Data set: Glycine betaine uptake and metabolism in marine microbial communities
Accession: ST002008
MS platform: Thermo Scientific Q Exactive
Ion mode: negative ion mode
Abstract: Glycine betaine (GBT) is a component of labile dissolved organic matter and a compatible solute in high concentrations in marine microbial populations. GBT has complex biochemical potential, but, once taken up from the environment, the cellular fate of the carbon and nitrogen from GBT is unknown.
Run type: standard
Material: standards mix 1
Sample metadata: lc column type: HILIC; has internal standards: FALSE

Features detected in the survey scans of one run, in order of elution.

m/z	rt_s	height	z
133.051	133	2.2e5	-
130.040	133	2.2e5	-
186.078	133	2.1e5	-
96.008	133	1.9e5	-
111.055	133	1.6e5	-
99.019	133	1.5e5	-
123.901	133	1.0e5	-
61.027	134	3.3e5	-
151.023	134	2.3e5	-
164.034	134	1.3e5	-
187.097	134	1.1e5	-
214.081	134	7.9e4	-
138.910	136	1.0e5	-
303.035	137	5.8e5	-
60.967	137	5.1e5	-
380.978	137	2.4e5	-
300.980	138	2.1e5	-
343.027	138	1.8e5	-
138.066	138	9.6e4	-
408.999	140	1.4e5	-
171.102	140	1.1e5	-
256.237	141	3.8e5	-
61.036	141	2.1e5	-
336.328	141	1.6e5	-
184.007	142	1.7e5	-
145.051	143	6.6e5	-
120.056	143	6.4e5	-
105.045	143	5.9e5	-
89.023	143	1.3e5	-
114.019	144	1.4e5	-
228.103	147	2.2e5	-
171.067	150	6.7e5	-
121.051	150	6.4e5	-
118.040	150	5.6e5	-
157.051	150	5.4e5	-
133.051	150	5.4e5	-
130.040	150	5.3e5	-
92.024	150	4.7e5	-
163.062	150	4.3e5	-
134.035	150	4.2e5	-
